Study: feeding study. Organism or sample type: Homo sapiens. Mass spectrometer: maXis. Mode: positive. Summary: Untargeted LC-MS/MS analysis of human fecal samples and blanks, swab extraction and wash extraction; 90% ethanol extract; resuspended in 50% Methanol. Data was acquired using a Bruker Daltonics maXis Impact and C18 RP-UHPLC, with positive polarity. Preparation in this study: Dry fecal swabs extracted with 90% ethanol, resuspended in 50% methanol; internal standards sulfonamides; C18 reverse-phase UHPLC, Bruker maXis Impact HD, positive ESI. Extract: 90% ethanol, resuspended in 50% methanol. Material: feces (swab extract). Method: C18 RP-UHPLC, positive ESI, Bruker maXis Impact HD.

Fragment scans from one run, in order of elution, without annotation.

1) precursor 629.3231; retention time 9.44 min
(123.043 1000);(123.082 374);(181.087 487);(197.080 438);(209.081 556);(255.123 442);(267.123 337);(311.151 454);(323.150 365);(329.162 724)

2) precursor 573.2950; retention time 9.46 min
(123.043 875);(123.083 355);(137.097 337);(181.085 510);(193.086 334);(197.081 436);(237.112 350);(255.123 402);(329.161 1000);(571.473 382)

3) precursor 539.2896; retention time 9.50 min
(123.043 1000);(123.081 478);(137.060 385);(181.086 423);(193.086 529);(209.081 388);(237.112 803);(282.282 479);(295.157 479);(537.276 465)

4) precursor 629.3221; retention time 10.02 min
(123.044 809);(123.081 687);(137.059 626);(181.086 747);(197.082 578);(237.112 750);(255.122 561);(323.152 607);(329.160 1000);(627.540 600)

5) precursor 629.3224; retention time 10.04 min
(123.043 981);(123.081 469);(181.085 694);(195.101 491);(197.081 535);(209.082 547);(311.151 551);(325.168 519);(329.162 1000);(627.538 671)

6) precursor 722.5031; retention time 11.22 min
(439.211 174);(495.275 924);(496.279 263);(551.337 1000);(552.343 389);(607.400 991);(608.404 400);(663.462 675);(664.468 337);(685.451 160)

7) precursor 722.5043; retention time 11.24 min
(439.212 207);(495.275 874);(496.277 280);(551.338 1000);(552.343 347);(607.401 781);(608.405 373);(663.465 578);(664.471 259);(685.450 150)

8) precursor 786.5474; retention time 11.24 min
(122.098 83);(124.088 1000);(495.275 247);(496.278 112);(551.336 366);(552.346 136);(607.403 366);(608.406 184);(663.464 380);(664.466 154)

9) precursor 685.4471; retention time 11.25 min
(97.067 48);(123.043 62);(123.081 82);(137.059 72);(197.082 44);(255.122 51);(311.149 50);(329.157 55);(381.192 48);(685.448 1000)

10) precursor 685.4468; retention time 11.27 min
(123.043 74);(123.083 82);(137.058 84);(139.080 60);(181.086 72);(209.083 64);(237.112 67);(255.126 67);(329.164 77);(685.447 1000)

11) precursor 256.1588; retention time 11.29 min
(95.087 111);(97.067 159);(109.066 74);(109.103 196);(119.087 97);(123.081 174);(137.098 1000);(138.100 153);(139.077 204);(179.110 170)

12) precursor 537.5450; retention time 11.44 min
(121.103 42);(123.081 48);(124.090 51);(281.300 190);(282.284 1000);(283.288 195);(299.311 163);(300.315 50);(537.545 41)

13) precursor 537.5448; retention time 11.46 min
(124.088 43);(281.300 162);(282.284 1000);(283.288 200);(299.310 189)

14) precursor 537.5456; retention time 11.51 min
(281.301 184);(282.285 1000);(283.288 187);(299.311 205)

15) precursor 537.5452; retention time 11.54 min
(281.301 146);(282.285 1000);(283.288 190);(299.311 159)

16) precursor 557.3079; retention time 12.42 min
(123.045 1000);(137.061 492);(181.088 357);(193.088 366);(195.105 617);(197.083 560);(209.084 597);(223.100 344);(237.117 510);(557.311 350)

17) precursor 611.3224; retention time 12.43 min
(123.045 534);(137.060 454);(181.089 417);(197.084 396);(209.084 511);(237.117 492);(295.160 425);(311.158 425);(329.167 394);(609.356 1000)

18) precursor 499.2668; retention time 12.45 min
(123.045 1000);(137.062 665);(181.088 595);(195.106 457);(209.085 452);(237.116 544);(255.126 365);(267.131 376);(295.159 325);(497.288 339)

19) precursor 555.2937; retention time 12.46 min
(123.045 1000);(181.089 477);(195.107 418);(197.084 481);(209.084 476);(223.102 435);(237.117 825);(295.161 458);(309.141 410);(553.311 403)

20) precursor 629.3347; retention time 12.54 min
(123.045 534);(181.089 424);(195.106 386);(197.086 671);(209.083 411);(237.118 406);(255.127 470);(311.157 413);(325.173 420);(329.170 1000)

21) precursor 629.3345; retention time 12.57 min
(123.045 577);(137.060 439);(181.090 732);(197.084 432);(237.119 406);(255.128 560);(309.138 421);(311.159 422);(329.169 1000);(341.168 347)

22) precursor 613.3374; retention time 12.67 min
(123.045 1000);(137.061 459);(181.091 543);(209.086 577);(237.118 659);(253.112 421);(255.129 515);(295.162 451);(311.157 744);(329.170 703)

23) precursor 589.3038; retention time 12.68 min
(123.045 192);(137.062 110);(179.071 97);(181.089 193);(197.086 174);(211.102 128);(237.119 105);(255.130 106);(329.168 283);(587.569 1000)

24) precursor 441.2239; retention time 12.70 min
(123.045 1000);(181.089 395);(183.070 383);(193.089 334);(209.083 374);(223.102 327);(237.116 654);(251.133 366);(255.128 324);(295.160 400)

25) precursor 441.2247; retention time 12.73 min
(123.045 1000);(179.073 315);(181.090 510);(197.083 351);(209.086 411);(223.100 453);(237.118 461);(251.133 339);(255.127 380);(439.241 338)

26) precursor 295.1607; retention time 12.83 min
(123.045 234);(179.073 1000);(195.105 121);(223.102 124);(235.101 137);(235.139 167);(237.117 927);(238.121 204);(293.142 151);(295.159 231)

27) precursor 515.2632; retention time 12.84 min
(123.045 1000);(137.062 447);(181.089 541);(183.069 293);(195.105 405);(197.084 504);(209.085 459);(237.118 316);(255.128 462);(267.131 286)

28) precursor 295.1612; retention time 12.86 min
(123.045 256);(179.073 1000);(195.106 122);(221.122 102);(235.100 164);(235.135 152);(237.118 813);(238.119 112);(293.179 128);(295.161 262)

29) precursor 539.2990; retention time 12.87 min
(123.045 1000);(137.062 340);(181.088 595);(193.089 336);(209.084 508);(223.101 438);(237.117 704);(279.128 340);(293.183 350);(295.125 333)

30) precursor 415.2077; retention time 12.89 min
(123.045 406);(179.112 147);(181.090 199);(197.082 179);(209.085 1000);(223.100 389);(251.096 131);(255.127 406);(267.131 153);(283.125 200)

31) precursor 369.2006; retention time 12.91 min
(123.045 515);(177.094 241);(179.073 364);(181.088 349);(183.069 600);(209.085 664);(223.098 245);(237.118 1000);(255.129 349);(369.201 356)

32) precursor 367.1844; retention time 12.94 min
(123.045 624);(179.073 612);(181.090 304);(183.069 322);(193.091 295);(209.084 433);(237.116 1000);(307.162 246);(365.209 302);(367.186 242)

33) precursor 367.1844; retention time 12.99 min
(123.046 596);(179.073 461);(181.090 335);(183.070 278);(193.090 363);(209.085 677);(223.102 449);(237.117 1000);(307.161 293);(365.204 477)

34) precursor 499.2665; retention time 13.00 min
(123.045 858);(137.061 487);(181.089 1000);(195.105 632);(209.085 765);(223.102 511);(237.118 551);(251.133 475);(255.127 504);(295.160 543)

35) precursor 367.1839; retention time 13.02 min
(121.066 266);(123.045 383);(179.073 572);(181.089 304);(183.068 399);(193.089 300);(209.083 389);(237.116 1000);(307.159 305);(365.206 450)

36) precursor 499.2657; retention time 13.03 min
(123.045 1000);(137.062 434);(179.074 381);(181.089 711);(195.106 606);(197.084 393);(209.086 874);(237.116 744);(255.128 679);(295.161 352)

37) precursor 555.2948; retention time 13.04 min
(123.045 1000);(137.061 422);(181.089 655);(195.105 424);(197.082 392);(223.102 417);(237.117 583);(255.126 376);(311.157 369);(553.308 386)

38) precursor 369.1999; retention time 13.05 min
(123.045 564);(179.074 490);(181.090 372);(183.068 428);(209.085 802);(223.102 242);(237.117 1000);(367.181 271);(367.220 341);(369.198 257)

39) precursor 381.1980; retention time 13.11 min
(123.044 599);(179.073 344);(193.088 504);(195.104 505);(209.083 1000);(237.117 382);(321.138 372);(323.155 444);(379.186 350);(381.197 807)

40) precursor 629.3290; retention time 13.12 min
(123.044 620);(137.061 623);(181.088 746);(197.084 458);(237.116 404);(255.126 511);(311.155 561);(323.155 406);(325.172 477);(329.165 1000)

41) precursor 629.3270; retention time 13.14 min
(123.044 821);(137.061 843);(181.087 677);(195.103 678);(197.083 638);(209.084 623);(237.114 772);(295.158 631);(323.154 605);(329.163 1000)

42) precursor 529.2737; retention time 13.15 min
(123.044 808);(181.087 1000);(195.104 722);(197.083 531);(209.082 777);(211.098 519);(223.098 518);(237.116 636);(255.127 529);(527.295 637)
